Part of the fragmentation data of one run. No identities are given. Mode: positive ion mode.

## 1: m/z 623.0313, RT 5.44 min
| m/z | rel. int. |
|---|---|
| 623.027 | 100 |
| 540.003 | 94 |
| 477.986 | 35 |
| 558.013 | 30 |
| 393.967 | 18 |
| 455.982 | 18 |
| 475.991 | 16 |
| 413.974 | 14 |
| 331.952 | 11 |
| 415.967 | 11 |
| 541.006 | 10 |
| 351.957 | 8 |
| 289.941 | 7 |
| 287.946 | 5 |
| 353.954 | 4 |
| 395.965 | 4 |
| 329.956 | 4 |
| 478.983 | 4 |
| 411.981 | 4 |

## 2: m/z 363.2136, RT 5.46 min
| m/z | rel. int. |
|---|---|
| 363.211 | 100 |
| 249.113 | 11 |
| 145.050 | 6 |
| 347.149 | 4 |
| 185.000 | 4 |
| 181.118 | 4 |
| 243.065 | 4 |
| 171.123 | 4 |
| 207.009 | 4 |
| 345.110 | 4 |
| 250.113 | 4 |
| 267.089 | 4 |
| 332.178 | 4 |
| 283.096 | 3 |
| 195.148 | 3 |
| 303.105 | 3 |
| 294.169 | 3 |
| 331.182 | 3 |
| 150.989 | 3 |
| 203.114 | 3 |
| 231.052 | 3 |
| 185.098 | 3 |

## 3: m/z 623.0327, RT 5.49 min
| m/z | rel. int. |
|---|---|
| 623.031 | 100 |
| 540.005 | 92 |
| 477.989 | 32 |
| 558.015 | 30 |
| 475.993 | 19 |
| 393.970 | 18 |
| 455.987 | 17 |
| 541.008 | 13 |
| 415.972 | 12 |
| 413.975 | 11 |
| 331.954 | 8 |
| 351.960 | 7 |
| 289.943 | 5 |
| 457.982 | 4 |
| 559.018 | 4 |
| 478.986 | 4 |
| 373.966 | 4 |

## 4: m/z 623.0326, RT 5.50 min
| m/z | rel. int. |
|---|---|
| 540.006 | 100 |
| 623.032 | 96 |
| 477.989 | 38 |
| 558.018 | 32 |
| 475.993 | 24 |
| 393.969 | 23 |
| 455.987 | 19 |
| 413.975 | 16 |
| 415.971 | 16 |
| 541.010 | 12 |
| 331.953 | 12 |
| 351.959 | 10 |
| 289.943 | 6 |
| 457.981 | 6 |
| 269.938 | 5 |
| 291.940 | 5 |
| 373.963 | 5 |
| 353.956 | 5 |
| 478.991 | 4 |
| 290.928 | 4 |
| 287.947 | 4 |
| 333.947 | 4 |

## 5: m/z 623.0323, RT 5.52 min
| m/z | rel. int. |
|---|---|
| 540.005 | 100 |
| 623.031 | 95 |
| 477.987 | 39 |
| 558.016 | 33 |
| 393.970 | 24 |
| 475.992 | 23 |
| 455.987 | 19 |
| 415.972 | 15 |
| 413.975 | 14 |
| 331.952 | 13 |
| 541.009 | 10 |
| 351.960 | 8 |
| 289.941 | 6 |
| 457.982 | 6 |
| 353.956 | 5 |
| 373.962 | 5 |
| 559.016 | 4 |
| 329.956 | 4 |
| 395.962 | 4 |
| 478.990 | 4 |
| 287.947 | 4 |
| 291.940 | 4 |

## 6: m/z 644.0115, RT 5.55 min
| m/z | rel. int. |
|---|---|
| 331.187 | 100 |
| 332.193 | 31 |
| 335.218 | 24 |
| 363.210 | 9 |
| 644.004 | 8 |
| 333.198 | 7 |
| 323.222 | 7 |
| 230.097 | 6 |
| 185.101 | 5 |
| 602.031 | 5 |
| 291.187 | 4 |
| 346.120 | 4 |
| 531.259 | 4 |
| 473.281 | 3 |
| 334.195 | 3 |
| 97.104 | 3 |
| 187.116 | 3 |
| 331.141 | 3 |
| 353.159 | 3 |
| 180.143 | 3 |
| 307.204 | 3 |
| 273.188 | 3 |

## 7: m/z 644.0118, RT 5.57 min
| m/z | rel. int. |
|---|---|
| 331.188 | 100 |
| 335.217 | 51 |
| 332.190 | 48 |
| 333.204 | 18 |
| 644.013 | 17 |
| 347.155 | 13 |
| 334.215 | 9 |
| 602.021 | 7 |
| 230.100 | 7 |
| 186.113 | 6 |
| 184.091 | 6 |
| 336.219 | 5 |
| 194.111 | 5 |
| 365.147 | 5 |
| 230.076 | 5 |
| 336.196 | 4 |
| 295.234 | 4 |
| 401.176 | 4 |
| 338.239 | 4 |
| 346.243 | 4 |
| 221.115 | 4 |
| 313.181 | 4 |

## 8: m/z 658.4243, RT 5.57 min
| m/z | rel. int. |
|---|---|
| 230.097 | 100 |
| 186.107 | 71 |
| 365.163 | 32 |
| 185.099 | 25 |
| 578.411 | 21 |
| 614.432 | 14 |
| 353.167 | 14 |
| 331.185 | 13 |
| 347.153 | 11 |
| 231.102 | 10 |
| 369.195 | 9 |
| 127.034 | 8 |
| 622.400 | 8 |
| 560.404 | 8 |
| 187.106 | 7 |
| 333.201 | 7 |
| 579.409 | 7 |
| 367.175 | 6 |
| 623.409 | 6 |
| 232.097 | 6 |
| 366.159 | 6 |
| 247.093 | 5 |

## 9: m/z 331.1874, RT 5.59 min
| m/z | rel. int. |
|---|---|
| 331.183 | 100 |
| 102.093 | 12 |
| 259.132 | 10 |
| 247.082 | 10 |
| 147.116 | 9 |
| 116.107 | 8 |
| 149.064 | 7 |
| 123.123 | 7 |
| 313.151 | 7 |
| 217.046 | 7 |
| 249.219 | 6 |
| 273.101 | 6 |
| 161.136 | 6 |
| 185.097 | 6 |
| 269.108 | 6 |
| 157.097 | 6 |
| 95.091 | 6 |
| 122.106 | 6 |
| 165.069 | 6 |
| 202.134 | 6 |
| 184.097 | 5 |
| 203.066 | 5 |

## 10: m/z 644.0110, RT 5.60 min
| m/z | rel. int. |
|---|---|
| 331.189 | 100 |
| 335.220 | 64 |
| 333.204 | 62 |
| 332.193 | 20 |
| 334.211 | 9 |
| 336.223 | 5 |
| 602.024 | 1 |
| 644.013 | 1 |
| 335.160 | 1 |

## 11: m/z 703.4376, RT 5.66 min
| m/z | rel. int. |
|---|---|
| 363.214 | 100 |
| 701.385 | 32 |
| 364.223 | 20 |
| 644.011 | 16 |
| 331.194 | 14 |
| 397.192 | 14 |
| 379.183 | 10 |
| 355.189 | 9 |
| 208.001 | 8 |
| 247.111 | 8 |
| 367.176 | 8 |
| 333.201 | 7 |
| 102.063 | 7 |
| 447.028 | 7 |
| 344.158 | 6 |
| 215.126 | 6 |
| 375.276 | 6 |
| 363.136 | 6 |
| 578.425 | 6 |
| 392.240 | 6 |
| 236.034 | 6 |
| 539.320 | 6 |

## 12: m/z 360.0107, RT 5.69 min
| m/z | rel. int. |
|---|---|
| 301.176 | 100 |
| 353.166 | 89 |
| 202.109 | 81 |
| 145.050 | 78 |
| 102.089 | 40 |
| 116.108 | 37 |
| 166.162 | 35 |
| 325.238 | 34 |
| 169.096 | 34 |
| 320.192 | 33 |
| 219.114 | 32 |
| 340.199 | 32 |
| 335.146 | 32 |
| 157.108 | 30 |
| 334.733 | 30 |
| 149.028 | 29 |
| 326.211 | 28 |
| 206.098 | 27 |

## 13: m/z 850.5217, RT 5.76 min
| m/z | rel. int. |
|---|---|
| 542.322 | 100 |
| 483.251 | 71 |
| 146.981 | 35 |
| 543.323 | 33 |
| 484.256 | 30 |
| 337.275 | 12 |
| 544.320 | 7 |
| 353.171 | 7 |
| 282.181 | 7 |
| 359.260 | 6 |
| 545.274 | 5 |
| 360.258 | 5 |
| 338.278 | 5 |
| 337.233 | 4 |
| 333.180 | 3 |
| 485.240 | 3 |
| 389.133 | 3 |
| 291.196 | 3 |
| 494.309 | 3 |
| 224.111 | 3 |
| 484.787 | 3 |
| 228.121 | 3 |

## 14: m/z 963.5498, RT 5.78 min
| m/z | rel. int. |
|---|---|
| 655.352 | 100 |
| 383.172 | 69 |
| 656.353 | 44 |
| 365.163 | 39 |
| 657.362 | 14 |
| 353.171 | 12 |
| 367.179 | 12 |
| 384.173 | 11 |
| 347.151 | 8 |
| 366.162 | 8 |
| 331.190 | 6 |
| 657.304 | 4 |
| 231.055 | 4 |
| 363.138 | 4 |
| 654.339 | 4 |
| 658.372 | 4 |
| 383.108 | 3 |
| 120.084 | 3 |
| 653.370 | 3 |
| 659.348 | 3 |
| 385.179 | 3 |
| 609.299 | 3 |

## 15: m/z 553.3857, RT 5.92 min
| m/z | rel. int. |
|---|---|
| 381.272 | 100 |
| 222.188 | 52 |
| 224.200 | 33 |
| 382.277 | 26 |
| 194.116 | 22 |
| 307.274 | 20 |
| 168.177 | 17 |
| 309.291 | 15 |
| 325.207 | 13 |
| 132.101 | 11 |
| 327.257 | 11 |
| 308.277 | 10 |
| 268.190 | 9 |
| 225.203 | 8 |
| 130.090 | 8 |
| 353.275 | 8 |
| 223.186 | 7 |
| 166.131 | 7 |
| 437.186 | 7 |
| 226.141 | 6 |
| 423.291 | 6 |
| 383.277 | 6 |

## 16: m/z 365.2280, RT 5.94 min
| m/z | rel. int. |
|---|---|
| 365.229 | 100 |
| 225.110 | 26 |
| 363.207 | 11 |
| 202.105 | 10 |
| 226.110 | 8 |
| 145.049 | 7 |
| 323.850 | 6 |
| 213.024 | 6 |
| 146.050 | 5 |
| 207.081 | 5 |
| 237.022 | 5 |
| 123.116 | 5 |
| 307.237 | 5 |
| 207.112 | 5 |
| 175.999 | 5 |
| 224.106 | 5 |
| 235.229 | 5 |
| 290.013 | 5 |
| 316.209 | 4 |

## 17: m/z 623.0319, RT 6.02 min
| m/z | rel. int. |
|---|---|
| 540.006 | 100 |
| 623.032 | 100 |
| 477.989 | 41 |
| 558.017 | 32 |
| 393.971 | 22 |
| 475.992 | 20 |
| 455.988 | 19 |
| 415.972 | 14 |
| 413.978 | 14 |
| 541.010 | 13 |
| 351.960 | 10 |
| 331.954 | 10 |
| 289.944 | 7 |
| 457.985 | 6 |
| 559.020 | 5 |
| 269.936 | 5 |
| 291.941 | 4 |
| 353.957 | 4 |
| 478.987 | 4 |
| 373.966 | 4 |
| 333.951 | 4 |

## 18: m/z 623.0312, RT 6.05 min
| m/z | rel. int. |
|---|---|
| 623.032 | 100 |
| 540.006 | 97 |
| 477.990 | 35 |
| 558.017 | 29 |
| 475.994 | 22 |
| 393.968 | 20 |
| 455.986 | 19 |
| 413.976 | 14 |
| 415.973 | 13 |
| 541.009 | 12 |
| 331.953 | 10 |
| 351.959 | 9 |
| 289.941 | 6 |
| 478.990 | 5 |
| 457.981 | 5 |
| 395.966 | 5 |
| 269.937 | 5 |
| 353.957 | 4 |
| 311.946 | 4 |
| 291.937 | 4 |
| 287.946 | 4 |
| 329.959 | 4 |

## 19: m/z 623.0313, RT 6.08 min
| m/z | rel. int. |
|---|---|
| 540.005 | 100 |
| 623.032 | 91 |
| 477.989 | 37 |
| 558.016 | 29 |
| 393.969 | 20 |
| 475.993 | 19 |
| 455.986 | 19 |
| 415.972 | 14 |
| 331.954 | 11 |
| 413.976 | 11 |
| 541.010 | 10 |
| 289.941 | 6 |
| 351.962 | 6 |
| 457.982 | 5 |
| 373.966 | 5 |
| 353.954 | 5 |
| 559.021 | 5 |
| 478.988 | 4 |
| 291.938 | 4 |
| 290.928 | 4 |
| 269.938 | 4 |

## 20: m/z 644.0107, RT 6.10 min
| m/z | rel. int. |
|---|---|
| 335.219 | 100 |
| 189.123 | 57 |
| 221.114 | 21 |
| 220.107 | 18 |
| 152.082 | 16 |
| 331.190 | 16 |
| 233.069 | 15 |
| 317.206 | 12 |
| 363.219 | 8 |
| 275.123 | 8 |
| 333.176 | 6 |
| 181.082 | 6 |
| 329.168 | 6 |
| 336.227 | 6 |
| 207.138 | 5 |
| 215.063 | 5 |
| 300.210 | 5 |
| 335.169 | 5 |
| 349.136 | 5 |
| 95.086 | 5 |
| 367.161 | 5 |
| 334.210 | 4 |

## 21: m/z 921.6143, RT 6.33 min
| m/z | rel. int. |
|---|---|
| 351.185 | 100 |
| 627.390 | 61 |
| 333.175 | 47 |
| 352.185 | 26 |
| 628.399 | 22 |
| 334.181 | 11 |
| 369.190 | 11 |
| 629.399 | 7 |
| 339.192 | 6 |
| 497.294 | 5 |
| 355.173 | 4 |
| 353.190 | 4 |
| 337.268 | 4 |
| 257.122 | 3 |
| 627.319 | 3 |
| 340.158 | 3 |
| 629.258 | 3 |
| 213.074 | 3 |
| 630.398 | 3 |
| 207.141 | 3 |
| 183.148 | 3 |
| 199.163 | 3 |

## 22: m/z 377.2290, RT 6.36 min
| m/z | rel. int. |
|---|---|
| 377.230 | 100 |
| 313.179 | 37 |
| 345.203 | 12 |
| 202.108 | 5 |
| 331.196 | 4 |
| 314.183 | 4 |
| 311.290 | 3 |
| 101.026 | 3 |
| 289.146 | 3 |
| 121.028 | 2 |
| 123.119 | 2 |
| 145.054 | 2 |
| 174.134 | 2 |
| 346.207 | 2 |
| 197.129 | 2 |
| 349.163 | 2 |
| 330.170 | 2 |
| 225.159 | 2 |
| 352.190 | 2 |
| 369.369 | 2 |
| 159.118 | 2 |
| 102.080 | 2 |

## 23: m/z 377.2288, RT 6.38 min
| m/z | rel. int. |
|---|---|
| 377.230 | 100 |
| 313.178 | 20 |
| 339.191 | 18 |
| 351.178 | 12 |
| 123.122 | 11 |
| 202.121 | 8 |
| 184.136 | 8 |
| 352.189 | 7 |
| 317.203 | 7 |
| 99.041 | 7 |
| 302.196 | 7 |
| 340.192 | 7 |
| 359.219 | 6 |
| 165.042 | 5 |
| 233.036 | 5 |
| 316.105 | 5 |
| 126.054 | 5 |
| 311.307 | 5 |
| 182.992 | 5 |
| 355.173 | 5 |
| 202.103 | 5 |
| 145.054 | 5 |

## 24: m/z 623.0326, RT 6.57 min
| m/z | rel. int. |
|---|---|
| 540.007 | 100 |
| 623.032 | 99 |
| 477.990 | 39 |
| 558.017 | 31 |
| 475.993 | 24 |
| 393.971 | 23 |
| 455.987 | 21 |
| 541.009 | 14 |
| 413.977 | 13 |
| 331.953 | 13 |
| 415.972 | 12 |
| 351.961 | 10 |
| 353.955 | 7 |
| 289.943 | 6 |
| 457.984 | 5 |
| 373.967 | 5 |
| 291.939 | 5 |
| 274.932 | 4 |
| 269.937 | 4 |
| 311.947 | 4 |
| 559.016 | 4 |
| 395.967 | 4 |

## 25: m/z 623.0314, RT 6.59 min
| m/z | rel. int. |
|---|---|
| 540.003 | 100 |
| 623.029 | 95 |
| 477.988 | 38 |
| 558.014 | 34 |
| 475.992 | 25 |
| 393.968 | 25 |
| 455.987 | 21 |
| 415.971 | 16 |
| 413.976 | 14 |
| 331.954 | 13 |
| 541.007 | 12 |
| 351.958 | 9 |
| 289.942 | 9 |
| 457.981 | 7 |
| 291.939 | 5 |
| 353.955 | 5 |
| 373.964 | 5 |
| 125.993 | 5 |
| 269.936 | 4 |
| 287.947 | 4 |
| 290.928 | 4 |
| 478.988 | 4 |

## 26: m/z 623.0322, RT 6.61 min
| m/z | rel. int. |
|---|---|
| 540.006 | 100 |
| 623.031 | 96 |
| 477.988 | 42 |
| 558.017 | 36 |
| 393.969 | 25 |
| 475.994 | 24 |
| 455.986 | 23 |
| 415.972 | 18 |
| 413.978 | 16 |
| 331.952 | 14 |
| 541.010 | 12 |
| 351.961 | 8 |
| 457.984 | 8 |
| 289.940 | 8 |
| 290.927 | 6 |
| 559.020 | 5 |
| 291.939 | 5 |
| 395.967 | 5 |
| 353.957 | 5 |
| 478.988 | 5 |
| 287.945 | 4 |
| 329.959 | 4 |

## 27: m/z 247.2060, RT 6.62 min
| m/z | rel. int. |
|---|---|
| 107.051 | 100 |
| 135.083 | 55 |
| 163.113 | 36 |
| 136.087 | 13 |
| 124.088 | 10 |
| 121.068 | 9 |
| 108.055 | 9 |
| 164.118 | 5 |
| 149.099 | 5 |
| 105.069 | 2 |
| 163.011 | 2 |
| 145.099 | 2 |
| 225.086 | 2 |
| 98.974 | 2 |

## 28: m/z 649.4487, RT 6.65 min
| m/z | rel. int. |
|---|---|
| 649.450 | 100 |
| 467.316 | 11 |
| 209.125 | 6 |
| 291.192 | 6 |
| 198.184 | 5 |
| 202.105 | 5 |
| 181.086 | 5 |
| 513.307 | 5 |
| 226.126 | 5 |
| 199.147 | 4 |
| 213.142 | 4 |
| 137.058 | 4 |
| 499.294 | 4 |
| 177.082 | 4 |
| 117.071 | 4 |
| 139.071 | 4 |
| 294.210 | 4 |
| 273.103 | 4 |
| 459.288 | 4 |
| 547.292 | 4 |
| 599.432 | 4 |
| 300.057 | 4 |

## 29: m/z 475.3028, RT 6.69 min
| m/z | rel. int. |
|---|---|
| 473.346 | 100 |
| 179.106 | 31 |
| 177.090 | 18 |
| 161.095 | 13 |
| 189.094 | 12 |
| 147.116 | 10 |
| 243.139 | 10 |
| 107.087 | 9 |
| 163.115 | 8 |
| 217.081 | 7 |
| 137.060 | 7 |
| 195.109 | 7 |
| 217.117 | 6 |
| 173.131 | 6 |
| 145.096 | 6 |
| 175.077 | 6 |
| 215.146 | 5 |
| 124.090 | 5 |
| 235.098 | 5 |
| 187.075 | 5 |
| 159.078 | 5 |
| 189.126 | 5 |

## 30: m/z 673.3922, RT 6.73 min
| m/z | rel. int. |
|---|---|
| 261.110 | 100 |
| 331.183 | 25 |
| 363.181 | 20 |
| 293.102 | 19 |
| 573.304 | 17 |
| 264.098 | 17 |
| 347.177 | 16 |
| 247.094 | 14 |
| 235.093 | 13 |
| 262.105 | 13 |
| 673.400 | 11 |
| 277.105 | 10 |
| 483.281 | 10 |
| 186.079 | 8 |
| 263.082 | 7 |
| 343.220 | 7 |
| 234.119 | 7 |
| 655.352 | 7 |
| 263.127 | 7 |
| 670.370 | 7 |
| 155.117 | 7 |
| 202.115 | 7 |

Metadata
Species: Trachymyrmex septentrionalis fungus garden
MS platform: maXis
Sample: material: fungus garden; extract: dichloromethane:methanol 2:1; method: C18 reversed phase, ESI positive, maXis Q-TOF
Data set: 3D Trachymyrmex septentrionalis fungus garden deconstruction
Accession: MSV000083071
